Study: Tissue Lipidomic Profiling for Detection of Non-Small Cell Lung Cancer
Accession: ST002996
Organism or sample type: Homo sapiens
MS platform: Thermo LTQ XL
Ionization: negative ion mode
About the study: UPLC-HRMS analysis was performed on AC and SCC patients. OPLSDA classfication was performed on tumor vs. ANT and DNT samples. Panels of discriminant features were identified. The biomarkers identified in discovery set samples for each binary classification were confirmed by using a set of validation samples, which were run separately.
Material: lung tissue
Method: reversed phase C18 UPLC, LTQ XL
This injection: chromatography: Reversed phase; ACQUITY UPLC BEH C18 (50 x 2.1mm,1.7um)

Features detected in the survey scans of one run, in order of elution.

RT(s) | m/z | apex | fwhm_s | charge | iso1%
305 | 659.507 | 1.8e5 | 15 | 1 | 39
305 | 787.522 | 1.8e5 | 15 | 1 | 42
305 | 709.506 | 1.4e5 | 15 | 1 | 41
305 | 865.465 | 8.9e4 | 13 | 1 | 56
305 | 526.448 | 7.2e4 | 10 | - | -
305 | 558.461 | 6.0e4 | 34 | - | -
305 | 210.999 | 4.2e4 | 40 | - | -
305 | 494.989 | 4.2e4 | 100 | - | -
305 | 259.813 | 3.7e4 | 7 | - | -
305 | 144.065 | 3.7e4 | 29 | - | -
305 | 130.050 | 3.6e4 | 15 | - | -
305 | 577.011 | 3.5e4 | 12 | - | -
305 | 129.018 | 3.4e4 | 17 | - | -
307 | 780.482 | 5.2e4 | 12 | - | -
307 | 761.494 | 5.1e4 | 17 | - | -
307 | 392.980 | 4.9e4 | 184 | - | -
307 | 552.992 | 4.4e4 | 87 | - | -
307 | 543.008 | 3.9e4 | 44 | - | -
307 | 340.835 | 3.8e4 | 22 | - | -
309 | 617.005 | 4.6e4 | 22 | - | -
309 | 255.005 | 4.6e4 | 25 | - | -
310 | 878.585 | 7.5e4 | 12 | - | -
310 | 356.980 | 5.8e4 | 221 | - | -
310 | 619.022 | 5.4e4 | 27 | - | -
310 | 390.982 | 5.0e4 | 220 | - | -
310 | 112.988 | 3.6e4 | 24 | - | -
312 | 234.983 | 4.7e4 | 18 | - | -
312 | 416.980 | 3.8e4 | 7 | - | -
312 | 414.982 | 3.6e4 | 13 | - | -
314 | 620.450 | 2.2e5 | 15 | 1 | 38
314 | 552.463 | 1.8e5 | 17 | 1 | 43
314 | 542.435 | 5.5e4 | 8 | - | -
315 | 685.521 | 2.0e5 | 13 | 1 | 42
315 | 813.538 | 1.8e5 | 15 | 1 | 40
315 | 735.522 | 1.4e5 | 17 | - | -
315 | 891.481 | 9.6e4 | 15 | 1 | 57
315 | 469.028 | 5.6e4 | 73 | - | -
317 | 1167.701 | 2.7e5 | 15 | 1 | 62
317 | 638.477 | 2.3e5 | 13 | 1 | 28
317 | 720.897 | 2.3e5 | 15 | 2 | 74
317 | 299.919 | 6.8e4 | 30 | - | -
317 | 120.055 | 6.8e4 | 221 | - | -
317 | 137.034 | 4.6e4 | 114 | - | -
317 | 287.012 | 4.6e4 | 15 | - | -
317 | 504.992 | 4.2e4 | 12 | - | -
317 | 519.008 | 4.2e4 | 32 | - | -
319 | 605.005 | 4.9e4 | 140 | - | -
319 | 513.017 | 4.5e4 | 35 | - | -
319 | 472.986 | 4.3e4 | 10 | - | -
319 | 381.016 | 3.9e4 | 18 | - | -
320 | 810.507 | 1.2e5 | 18 | - | -
320 | 306.982 | 5.6e4 | 281 | - | -
320 | 637.012 | 5.5e4 | 76 | - | -
320 | 507.007 | 4.2e4 | 93 | - | -
320 | 212.978 | 3.6e4 | 90 | - | -
322 | 601.161 | 6.4e4 | 35 | - | -
322 | 251.092 | 4.9e4 | 137 | - | -
322 | 347.013 | 4.3e4 | 29 | - | -
322 | 378.983 | 4.2e4 | 18 | - | -
322 | 204.051 | 4.0e4 | 15 | - | -
322 | 176.055 | 4.0e4 | 107 | - | -
324 | 409.311 | 1.4e5 | 61 | - | -
324 | 367.264 | 7.2e4 | 12 | - | -
324 | 335.013 | 5.4e4 | 59 | - | -
324 | 665.173 | 4.6e4 | 44 | - | -
325 | 463.002 | 7.4e4 | 72 | - | -
327 | 143.864 | 2.6e5 | 15 | - | -
327 | 252.777 | 1.6e5 | 18 | - | -
327 | 254.774 | 1.0e5 | 13 | - | -
327 | 187.841 | 1.0e5 | 8 | - | -
327 | 160.834 | 9.9e4 | 11 | - | -
327 | 311.201 | 9.4e4 | 68 | - | -
327 | 736.525 | 7.0e4 | 27 | - | -
327 | 528.992 | 5.5e4 | 15 | - | -
329 | 168.835 | 2.4e5 | 11 | - | -
329 | 178.919 | 2.3e5 | 25 | - | -
329 | 168.874 | 2.2e5 | 20 | - | -
329 | 127.869 | 2.2e5 | 20 | - | -
329 | 843.519 | 1.9e5 | 16 | - | -
329 | 503.371 | 1.8e5 | 25 | - | -
329 | 165.891 | 1.6e5 | 16 | - | -
329 | 197.889 | 1.3e5 | 18 | - | -
329 | 167.888 | 1.2e5 | 21 | - | -
329 | 204.896 | 1.1e5 | 20 | - | -
329 | 340.835 | 1.1e5 | 25 | - | -
329 | 144.870 | 1.0e5 | 11 | - | -
329 | 149.886 | 1.0e5 | 16 | - | -
329 | 542.435 | 9.0e4 | 11 | - | -
329 | 915.598 | 8.6e4 | 8 | - | -
329 | 242.852 | 8.5e4 | 8 | - | -
329 | 116.034 | 8.2e4 | 812 | - | -
329 | 344.979 | 8.1e4 | 233 | - | -
329 | 146.965 | 8.1e4 | 10 | - | -
329 | 377.003 | 7.1e4 | 142 | - | -
329 | 413.004 | 7.1e4 | 142 | - | -
329 | 316.987 | 6.6e4 | 291 | - | -
329 | 131.034 | 6.2e4 | 84 | - | -
329 | 486.983 | 6.1e4 | 54 | - | -
330 | 326.829 | 2.6e5 | 18 | - | -
330 | 767.486 | 2.5e5 | 16 | 1 | 65
